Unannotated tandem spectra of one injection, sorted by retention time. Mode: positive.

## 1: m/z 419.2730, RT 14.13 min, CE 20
43.022 16
57.070 11
95.083 19
108.042 14
112.049 13
124.997 22
146.022 21
155.007 23
160.988 14
184.072 26
267.266 13
293.139 14
303.217 15
419.274 100

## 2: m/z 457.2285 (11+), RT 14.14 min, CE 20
44.050 43
55.016 45
57.068 28
160.971 24
184.073 26
193.030 29
193.121 46
281.195 24
295.261 26
337.266 26
404.190 30
428.808 25
457.229 100
459.236 32

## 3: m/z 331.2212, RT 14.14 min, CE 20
57.069 100
141.066 92
161.182 12
229.189 56
253.209 77
288.156 49
308.710 12
312.916 12
331.220 51

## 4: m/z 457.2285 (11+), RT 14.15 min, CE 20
69.069 45
107.108 43
115.035 40
131.084 33
150.971 49
151.108 43
246.045 39
246.945 39
253.076 45
323.155 34
337.269 43
413.303 38
457.225 100
459.372 40

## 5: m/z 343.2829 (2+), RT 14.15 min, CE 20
58.064 42
60.081 26
71.085 49
79.054 46
86.096 32
97.099 53
183.830 26
184.071 100
189.256 12
236.240 45
264.267 63
281.248 20
284.225 14
430.307 31

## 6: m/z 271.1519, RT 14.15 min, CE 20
58.074 71
132.903 20
192.780 18
202.799 47
203.135 29
211.106 100
233.199 18

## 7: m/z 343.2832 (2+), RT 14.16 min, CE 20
40.904 9
45.009 9
47.912 9
51.941 64
57.069 47
118.075 42
125.000 45
165.073 44
184.076 100
185.075 39
224.987 42
264.267 81
279.879 29
345.244 39

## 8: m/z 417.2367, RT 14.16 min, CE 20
43.055 80
45.034 64
55.054 62
65.038 55
67.054 73
69.073 78
98.981 62
120.086 66
128.049 89
155.011 100
163.146 70
207.169 57
249.037 68
306.147 74

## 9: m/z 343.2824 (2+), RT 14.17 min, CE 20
43.054 42
56.056 29
57.070 27
124.999 23
131.088 10
132.040 28
148.906 15
159.116 20
184.072 100
184.888 19
218.886 15
237.242 27
264.266 15
266.145 15

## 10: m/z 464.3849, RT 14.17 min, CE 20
72.044 38
129.068 32
141.990 14
184.073 59
190.049 26
197.010 39
272.804 30
287.090 17
334.302 26
378.199 23
429.033 16
443.282 29
454.269 16
464.383 100

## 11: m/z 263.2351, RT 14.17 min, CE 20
55.053 93
71.085 73
121.064 100
135.002 46

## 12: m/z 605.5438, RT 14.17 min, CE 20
44.053 89
55.054 100
69.068 88
85.102 87
116.073 52
169.193 52
236.231 53
264.265 52
283.106 41
442.043 15
484.909 39
519.204 32
603.527 21
605.542 43

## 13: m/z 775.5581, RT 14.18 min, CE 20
86.096 5
125.000 6
126.054 5
127.001 4
135.001 9
184.072 100
185.074 13
591.523 5
604.533 5
756.549 17
757.554 13
758.548 5
773.584 4
775.566 7

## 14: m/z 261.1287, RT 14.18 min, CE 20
100.929 26
115.053 19
256.785 5
261.127 100

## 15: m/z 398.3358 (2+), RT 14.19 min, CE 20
43.054 33
45.033 76
45.061 17
55.054 15
57.070 31
69.066 19
71.085 79
86.096 15
89.059 17
184.071 100
204.083 16
262.249 17
264.263 36
318.109 18

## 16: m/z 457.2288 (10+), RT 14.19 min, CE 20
56.965 20
133.087 19
201.166 13
271.248 17
311.220 18
326.979 9
336.029 14
337.269 26
405.170 9
423.365 14
426.310 17
439.219 34
457.229 100
459.232 26

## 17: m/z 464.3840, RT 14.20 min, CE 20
124.997 49
162.101 36
166.015 40
190.016 43
213.161 44
224.004 52
253.213 47
254.995 47
258.996 52
264.271 42
294.293 38
306.983 31
325.102 34
464.384 100

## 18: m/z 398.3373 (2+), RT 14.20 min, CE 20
41.037 28
43.041 17
43.054 37
45.033 27
53.038 14
55.054 29
57.070 16
69.068 19
124.999 20
133.099 15
184.071 100
264.269 48
318.107 28
400.381 17

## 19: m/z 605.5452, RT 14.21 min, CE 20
41.037 54
57.069 57
184.069 43
286.851 33
297.151 22
473.249 47
474.160 64
515.169 45
549.271 58
574.088 11
577.165 11
605.545 100

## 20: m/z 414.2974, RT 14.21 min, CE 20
45.034 99
123.042 56
124.998 64
133.082 47
135.077 45
175.144 48
184.073 100
215.177 49
226.161 62
322.256 53
327.146 74
332.138 55
336.220 59
355.257 70

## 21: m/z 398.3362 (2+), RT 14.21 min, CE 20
43.054 38
45.033 44
45.040 17
51.023 16
57.070 15
82.065 24
95.049 21
109.102 17
165.090 23
184.072 100
185.067 21
250.631 17
262.252 22
264.266 59

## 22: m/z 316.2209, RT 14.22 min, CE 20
45.032 7
55.053 37
125.094 43
128.065 19
188.917 26
205.120 41
316.221 100

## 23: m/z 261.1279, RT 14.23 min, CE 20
55.053 57
56.941 49
81.069 30
108.145 11
115.977 82
127.975 11
141.952 35
163.196 11
261.130 100

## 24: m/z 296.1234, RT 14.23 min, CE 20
133.903 10
138.126 10
176.967 49
277.196 54
296.121 100

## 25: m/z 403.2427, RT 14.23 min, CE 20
41.038 47
55.053 25
127.109 46
128.068 23
128.078 34
153.021 22
166.063 23
184.071 100
239.146 24
294.149 16
331.054 6
338.225 16
390.235 6
403.243 63

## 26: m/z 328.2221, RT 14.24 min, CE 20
45.034 68
57.934 36
75.026 40
95.086 34
134.088 35
143.004 7
168.913 14
182.174 7
217.850 7
328.221 100

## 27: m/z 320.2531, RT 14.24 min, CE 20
57.070 39
174.891 6
207.816 6
266.799 6
267.842 6
292.309 6
293.132 6
320.254 100

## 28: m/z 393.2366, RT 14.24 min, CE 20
41.040 7
55.054 10
57.071 18
58.068 10
60.079 9
82.067 12
85.073 7
125.003 10
184.071 100
262.248 11
264.266 40
265.268 13
341.362 8
385.333 11

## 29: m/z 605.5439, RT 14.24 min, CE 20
43.053 100
53.976 13
57.059 16
57.077 40
57.085 23
183.943 53
255.257 17
261.219 54
265.253 63
291.088 21
366.980 59
375.251 33
410.001 46
605.552 96

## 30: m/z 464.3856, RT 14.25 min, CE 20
106.070 4
184.024 23
184.075 16
208.977 5
215.179 18
215.996 4
220.171 4
274.140 12
275.156 13
419.285 7
431.795 18
434.307 16
448.213 11
464.384 100

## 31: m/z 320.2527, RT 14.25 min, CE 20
142.075 42
148.113 12
278.928 12
285.008 12
320.254 100

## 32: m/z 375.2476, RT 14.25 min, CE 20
151.004 2
159.903 8
211.040 10
249.188 6
280.210 2
296.124 36
297.126 9
357.182 9
375.247 100

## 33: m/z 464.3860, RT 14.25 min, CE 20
55.053 39
56.057 38
184.071 34
185.132 32
192.172 25
197.947 27
275.198 26
302.178 28
305.363 27
320.246 28
388.246 33
400.292 30
434.809 32
464.385 100

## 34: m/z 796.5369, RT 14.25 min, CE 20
124.999 10
136.048 7
146.984 7
184.072 100
188.024 6
401.208 7
480.271 6
591.541 7
613.475 12
737.440 6
780.551 9
782.556 11
794.614 12
796.538 22

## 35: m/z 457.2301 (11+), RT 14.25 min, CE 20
41.044 25
67.054 34
121.102 31
178.061 25
181.021 36
184.071 47
191.179 29
195.002 30
203.034 37
226.953 26
285.224 29
294.654 37
318.161 33
457.228 100

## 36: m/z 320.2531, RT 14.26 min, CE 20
103.077 6
146.039 6
155.086 28
258.177 32
293.239 6
320.254 100

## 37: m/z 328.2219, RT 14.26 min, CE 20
43.055 50
44.982 38
57.070 44
58.073 35
103.021 47
148.988 37
184.077 34
217.224 30
232.274 8
236.980 8
284.218 8
305.155 8
328.221 100

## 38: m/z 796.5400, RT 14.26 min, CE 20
57.033 14
124.999 16
146.983 14
164.917 11
184.072 100
441.236 14
595.462 11
613.475 33
651.241 11
653.583 13
780.547 22
781.553 13
782.535 13
796.542 51

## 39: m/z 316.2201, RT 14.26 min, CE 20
45.032 72
51.939 51
73.027 34
75.026 40
108.054 9
158.955 9
163.939 9
206.175 9
251.104 9
271.202 47
298.234 35
316.220 100

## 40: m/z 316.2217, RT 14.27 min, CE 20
46.065 27
51.939 9
195.137 13
225.022 6
233.226 12
234.179 3
258.998 21
316.222 100

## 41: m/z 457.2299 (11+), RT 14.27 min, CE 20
55.054 26
75.042 18
121.064 13
337.272 56
343.191 14
363.130 17
398.326 18
399.083 11
413.811 12
427.325 15
436.310 15
457.230 100
459.289 17
506.353 11

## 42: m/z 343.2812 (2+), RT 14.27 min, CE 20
41.038 94
41.045 38
56.050 53
57.069 47
97.099 50
147.066 29
184.072 100
230.111 44
264.268 60
265.271 27
267.641 63
328.799 42
345.198 51
529.252 29

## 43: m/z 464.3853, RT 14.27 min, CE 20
57.068 52
71.084 36
162.946 20
166.060 27
185.111 27
207.042 42
262.253 24
325.311 26
326.273 24
418.827 25
420.043 31
446.162 22
446.302 22
464.388 100

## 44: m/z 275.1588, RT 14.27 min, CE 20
41.039 81
45.051 100
57.076 81
57.079 83
92.887 15
172.975 85
189.055 58
202.124 15
252.903 80
272.246 15
275.159 80

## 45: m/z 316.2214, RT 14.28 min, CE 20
45.929 6
57.069 18
76.027 28
92.890 6
102.886 6
105.068 28
112.070 8
194.087 35
215.178 28
252.811 6
259.072 6
316.224 100

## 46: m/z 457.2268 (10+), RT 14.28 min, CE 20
45.034 59
84.080 48
139.113 37
173.118 34
193.120 43
195.045 33
287.234 31
315.180 40
336.153 42
398.065 39
427.758 37
457.228 100
459.248 56
459.310 32

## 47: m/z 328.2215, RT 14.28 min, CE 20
45.033 100
107.998 14
131.052 51
170.865 45
184.069 85
209.028 14
271.124 97
288.153 14
321.961 14

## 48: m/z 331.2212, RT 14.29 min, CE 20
57.069 57
58.077 6
103.032 6
107.969 6
134.847 6
165.899 27
181.068 14
185.073 8
232.755 6
240.265 25
313.272 25
331.220 100

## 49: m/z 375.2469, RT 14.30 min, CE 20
43.055 7
147.853 1
161.059 10
184.071 5
187.094 1
249.105 5
294.983 1
295.189 8
296.124 44
297.127 19
315.091 7
375.248 100

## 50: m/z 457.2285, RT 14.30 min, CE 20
80.952 13
120.965 22
128.071 13
166.094 14
175.145 11
187.116 9
304.118 13
313.272 15
318.103 10
334.035 14
337.268 9
343.258 11
429.032 10
457.227 100

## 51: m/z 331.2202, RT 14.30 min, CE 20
41.040 79
61.039 100
120.883 50
240.265 42
278.744 12
331.220 75

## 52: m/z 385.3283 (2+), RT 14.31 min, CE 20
43.053 46
44.013 46
55.054 39
57.069 75
98.983 56
124.998 78
129.068 48
184.069 68
184.088 37
236.231 42
264.267 100
265.266 82
325.310 47
387.269 29

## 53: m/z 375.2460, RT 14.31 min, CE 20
49.002 2
61.038 10
63.049 2
97.913 2
121.101 7
131.931 2
211.033 7
267.045 2
283.985 2
293.932 3
296.125 74
297.126 7
297.296 2
375.249 100

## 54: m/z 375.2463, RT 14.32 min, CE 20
57.014 5
86.000 2
91.956 2
163.049 9
184.072 10
194.115 3
204.965 11
209.076 9
215.787 12
296.123 77
297.124 15
297.674 3
375.247 100

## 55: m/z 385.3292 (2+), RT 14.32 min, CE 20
41.039 43
43.054 100
57.070 31
60.079 37
121.100 41
124.997 34
174.092 34
184.073 92
222.073 34
263.259 25
264.269 33
265.270 30
387.273 28
564.339 44

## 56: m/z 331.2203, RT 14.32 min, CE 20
57.933 50
70.957 41
171.075 42
184.854 40
202.253 10
248.974 33
331.218 100

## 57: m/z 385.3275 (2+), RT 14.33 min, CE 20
55.054 22
57.073 22
67.057 23
119.086 19
126.941 16
166.061 41
184.072 100
185.078 37
264.264 33
288.142 18
340.350 18
387.194 15
457.416 19
692.494 14

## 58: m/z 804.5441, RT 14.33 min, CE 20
69.070 12
113.133 12
123.115 9
124.998 32
146.981 36
184.072 100
333.175 12
357.138 11
621.478 22
674.421 10
695.342 10
747.483 10
772.579 9
804.541 88

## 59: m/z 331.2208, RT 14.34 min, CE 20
126.999 15
130.904 15
132.901 67
135.969 83
146.039 15
203.142 65
217.034 15
226.099 43
240.268 63
254.862 65
272.204 100
313.199 62
317.055 65
331.222 60

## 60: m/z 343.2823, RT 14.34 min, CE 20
41.039 80
45.050 86
53.043 41
56.018 13
57.069 52
60.080 100
74.095 13
86.094 66
184.073 70
189.051 44
212.978 13
264.264 82

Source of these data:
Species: Homo sapiens
Acquired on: Bruker TIMS tof MS
Extract: FASP residue (concentrate)
Material: urine
This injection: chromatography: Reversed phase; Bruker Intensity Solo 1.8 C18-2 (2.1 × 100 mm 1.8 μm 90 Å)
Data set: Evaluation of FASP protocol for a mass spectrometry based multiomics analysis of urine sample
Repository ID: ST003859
